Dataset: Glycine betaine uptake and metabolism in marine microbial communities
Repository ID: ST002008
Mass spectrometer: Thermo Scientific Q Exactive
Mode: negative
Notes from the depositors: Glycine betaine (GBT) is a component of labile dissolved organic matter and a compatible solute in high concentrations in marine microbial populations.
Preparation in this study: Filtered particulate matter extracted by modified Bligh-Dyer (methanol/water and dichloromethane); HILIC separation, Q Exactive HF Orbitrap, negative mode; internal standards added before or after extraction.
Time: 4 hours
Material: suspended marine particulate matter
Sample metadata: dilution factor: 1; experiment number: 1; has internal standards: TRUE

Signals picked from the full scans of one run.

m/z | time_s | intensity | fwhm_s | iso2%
72.9919 | 5 | 6.9e5 | 4 | -
115.0026 | 5 | 6.2e5 | 7 | -
88.0028 | 5 | 6.2e5 | 6 | -
96.0079 | 5 | 6.1e5 | 4 | -
96.9687 | 5 | 5.7e5 | 10 | -
87.0076 | 5 | 5.6e5 | 6 | -
72.0079 | 5 | 5.0e5 | 39 | -
99.0189 | 5 | 4.5e5 | 10 | -
111.0189 | 5 | 4.4e5 | 4 | -
94.9925 | 5 | 3.3e5 | 4 | -
94.0287 | 5 | 3.2e5 | 5 | -
84.0192 | 5 | 3.2e5 | 7 | -
74.0235 | 5 | 3.2e5 | 5 | -
138.0300 | 5 | 2.9e5 | 6 | -
140.0457 | 5 | 2.8e5 | 5 | -
100.0029 | 5 | 2.4e5 | 17 | -
165.0408 | 5 | 1.6e5 | 5 | -
84.9500 | 5 | 1.6e5 | 4 | -
244.9855 | 5 | 1.3e5 | 4 | -
180.9888 | 5 | 1.2e5 | 5 | -
113.0234 | 5 | 8.6e4 | 4 | -
103.0390 | 5 | 4.5e4 | 4 | -
281.2489 | 7 | 6.5e5 | 4 | -
112.9845 | 7 | 3.8e5 | 8 | -
121.0285 | 7 | 3.4e5 | 10 | -
157.0862 | 7 | 3.0e5 | 5 | -
185.0826 | 7 | 2.0e5 | 7 | -
89.0232 | 7 | 1.8e5 | 5 | -
171.1020 | 7 | 1.6e5 | 4 | -
129.0547 | 7 | 1.4e5 | 7 | -
99.0077 | 7 | 1.3e5 | 6 | -
187.0972 | 7 | 1.1e5 | 4 | -
129.0184 | 7 | 7.4e4 | 4 | -
118.9172 | 8 | 6.5e5 | 6 | -
199.1699 | 8 | 3.5e5 | 11 | -
143.1068 | 8 | 3.4e5 | 57 | -
129.0912 | 8 | 1.7e5 | 93 | -
73.0283 | 9 | 5.7e5 | 20 | -
115.0754 | 9 | 4.3e5 | 19 | -
336.3278 | 9 | 1.7e5 | 6 | -
73.0157 | 9 | 1.6e5 | 8 | -
117.0182 | 10 | 5.0e5 | 25 | -
61.0269 | 10 | 2.9e5 | 22 | -
60.9573 | 10 | 2.4e5 | 6 | -
228.0561 | 10 | 1.8e5 | 9 | -
97.0284 | 10 | 8.5e4 | 6 | -
112.9982 | 12 | 5.1e5 | 17 | -
256.8465 | 12 | 1.6e5 | 23 | -
146.9651 | 12 | 1.5e5 | 8 | -
156.9203 | 13 | 1.1e5 | 10 | -
158.0075 | 14 | 5.2e5 | 239 | -
111.0553 | 15 | 6.4e5 | 5 | -
134.0351 | 15 | 6.3e5 | 5 | -
124.0506 | 15 | 6.3e5 | 4 | -
173.0824 | 15 | 5.1e5 | 13 | -
189.0776 | 15 | 5.1e5 | 8 | -
67.0290 | 15 | 4.9e5 | 9 | -
198.0782 | 15 | 4.8e5 | 11 | -
146.0715 | 15 | 4.8e5 | 8 | -
134.0715 | 15 | 4.5e5 | 6 | -
96.0556 | 15 | 4.0e5 | 20 | -
162.0778 | 15 | 3.9e5 | 12 | -
114.0186 | 15 | 3.4e5 | 17 | -
91.0209 | 15 | 3.4e5 | 69 | -
187.0619 | 15 | 2.9e5 | 8 | -
148.0620 | 15 | 2.1e5 | 12 | -
101.0345 | 15 | 1.3e5 | 19 | -
89.0232 | 15 | 1.3e5 | 5 | -
87.0440 | 16 | 5.0e5 | 50 | -
74.0235 | 16 | 2.2e5 | 17 | -
60.9781 | 16 | 1.8e5 | 29 | -
101.0233 | 16 | 1.6e5 | 16 | -
128.0091 | 17 | 1.7e5 | 26 | -
85.0283 | 18 | 3.1e5 | 20 | -
92.0242 | 19 | 5.6e5 | 9 | -
76.9688 | 19 | 1.4e5 | 5 | -
60.9566 | 20 | 3.3e5 | 36 | -
80.0106 | 20 | 2.0e5 | 30 | -
284.8678 | 20 | 1.1e5 | 14 | -
128.0343 | 21 | 1.4e5 | 39 | -
61.0359 | 22 | 2.9e5 | 20 | -
178.9024 | 22 | 2.4e5 | 23 | -
228.0433 | 22 | 1.8e5 | 9 | -
146.0239 | 22 | 1.0e5 | 11 | -
87.0188 | 25 | 1.9e5 | 39 | -
61.0019 | 26 | 4.8e5 | 5 | -
67.0290 | 26 | 1.6e5 | 11 | -
100.0393 | 27 | 4.6e5 | 44 | -
133.0510 | 27 | 4.1e5 | 10 | -
110.0349 | 27 | 2.9e5 | 13 | -
138.0663 | 27 | 2.2e5 | 12 | -
74.9927 | 27 | 1.1e5 | 14 | -
121.0509 | 28 | 6.2e5 | 5 | -
130.0401 | 28 | 5.4e5 | 8 | -
171.0669 | 28 | 5.4e5 | 6 | -
175.0620 | 28 | 2.7e5 | 7 | -
90.0086 | 28 | 2.3e5 | 11 | -
144.0559 | 28 | 1.8e5 | 4 | -
149.0459 | 28 | 1.5e5 | 4 | -
60.9668 | 29 | 6.5e5 | 12 | -
61.0166 | 29 | 5.4e5 | 8 | -
60.9789 | 29 | 2.3e5 | 15 | -
228.0330 | 29 | 2.1e5 | 9 | -
60.9731 | 30 | 1.6e5 | 21 | -
164.0346 | 30 | 1.6e5 | 53 | -
194.9054 | 32 | 6.3e5 | 59 | -
61.0065 | 32 | 2.3e5 | 30 | -
284.8676 | 32 | 1.3e5 | 10 | -
244.8749 | 33 | 1.9e5 | 46 | -
166.9569 | 33 | 1.0e5 | 5 | -
111.0553 | 34 | 4.0e5 | 12 | -
99.0189 | 34 | 3.6e5 | 9 | -
154.0866 | 35 | 1.3e5 | 11 | -
92.0495 | 40 | 2.1e5 | 50 | -
134.8937 | 42 | 6.6e5 | 16 | -
228.0224 | 42 | 2.3e5 | 5 | -
163.0617 | 43 | 5.4e5 | 7 | -
120.0557 | 43 | 5.2e5 | 4 | -
136.0507 | 43 | 5.0e5 | 10 | -
148.0508 | 43 | 5.0e5 | 5 | -
121.0510 | 43 | 4.4e5 | 6 | -
177.0775 | 43 | 3.3e5 | 9 | -
157.0511 | 43 | 3.1e5 | 10 | -
189.0777 | 43 | 2.8e5 | 9 | -
186.0781 | 43 | 2.8e5 | 15 | -
159.0668 | 43 | 2.7e5 | 15 | -
198.0782 | 43 | 2.7e5 | 8 | -
60.9783 | 43 | 2.5e5 | 36 | -
162.0666 | 43 | 2.1e5 | 14 | -
107.0241 | 43 | 2.0e5 | 11 | -
134.0712 | 43 | 2.0e5 | 11 | -
96.0556 | 43 | 1.9e5 | 5 | -
175.0620 | 43 | 1.8e5 | 9 | -
135.0666 | 43 | 1.7e5 | 9 | -
146.0715 | 43 | 1.5e5 | 7 | -
239.1403 | 43 | 1.4e5 | 13 | -
135.9442 | 44 | 4.1e5 | 54 | -
144.0558 | 44 | 1.1e5 | 8 | -
215.0740 | 45 | 3.4e5 | 17 | -
228.0173 | 45 | 1.9e5 | 8 | -
60.9569 | 46 | 3.3e5 | 7 | -
93.0334 | 48 | 4.6e5 | 165 | -
141.0005 | 48 | 1.8e5 | 45 | -
61.0033 | 50 | 2.5e5 | 11 | -
283.6373 | 50 | 1.1e5 | 18 | -
96.9687 | 51 | 1.0e5 | 9 | -
133.0510 | 54 | 5.4e5 | 8 | -
163.0617 | 54 | 4.8e5 | 7 | -
159.0668 | 54 | 4.2e5 | 6 | -
118.0400 | 54 | 3.6e5 | 7 | -
97.0396 | 54 | 1.4e5 | 8 | -
87.0188 | 54 | 1.1e5 | 11 | -
161.0825 | 54 | 1.0e5 | 7 | -
214.0811 | 55 | 1.9e5 | 5 | -
121.0509 | 56 | 6.1e5 | 5 | -
186.0780 | 56 | 4.7e5 | 5 | -
171.0670 | 56 | 4.3e5 | 8 | -
157.0512 | 56 | 3.6e5 | 6 | -
150.0665 | 56 | 3.4e5 | 8 | -
173.0826 | 56 | 2.3e5 | 26 | -
63.9995 | 56 | 1.6e5 | 8 | -
227.2016 | 56 | 1.4e5 | 13 | -
115.0026 | 56 | 1.0e5 | 29 | -
101.0233 | 57 | 1.2e5 | 10 | -
86.0236 | 58 | 6.9e5 | 34 | -
61.0053 | 58 | 3.4e5 | 7 | -
84.0079 | 58 | 2.9e5 | 12 | -
228.0088 | 58 | 2.2e5 | 8 | -
157.0116 | 58 | 1.4e5 | 9 | -
76.9688 | 61 | 1.2e5 | 31 | -
325.1846 | 62 | 1.3e5 | 7 | -
60.9786 | 63 | 2.6e5 | 11 | -
131.0354 | 64 | 6.3e5 | 13 | -
105.0447 | 64 | 5.8e5 | 9 | -
147.0667 | 64 | 4.4e5 | 6 | -
61.0269 | 64 | 3.1e5 | 50 | -
162.0666 | 64 | 2.7e5 | 17 | -
144.0559 | 64 | 2.5e5 | 9 | -
162.0778 | 64 | 2.1e5 | 16 | -
90.0086 | 64 | 1.9e5 | 18 | -
187.0619 | 64 | 1.8e5 | 8 | -
146.0239 | 64 | 9.8e4 | 8 | -
121.0509 | 65 | 6.4e5 | 6 | -
118.0400 | 65 | 5.5e5 | 19 | -
159.0669 | 65 | 4.2e5 | 18 | -
163.0618 | 65 | 4.0e5 | 7 | -
122.0349 | 65 | 2.9e5 | 4 | -
189.0777 | 65 | 2.2e5 | 16 | -
228.0036 | 65 | 1.9e5 | 11 | -
185.0824 | 65 | 1.3e5 | 9 | -
311.1692 | 67 | 1.7e5 | 30 | -
60.9666 | 68 | 6.2e5 | 7 | -
244.8748 | 68 | 1.5e5 | 20 | -
92.0243 | 68 | 6.1e5 | 3 | -
136.0507 | 68 | 5.6e5 | 4 | -
111.0553 | 68 | 3.6e5 | 10 | -
107.0240 | 68 | 2.9e5 | 25 | -
95.0240 | 68 | 2.7e5 | 11 | -
138.0663 | 68 | 2.5e5 | 8 | -
172.0623 | 68 | 2.5e5 | 8 | -
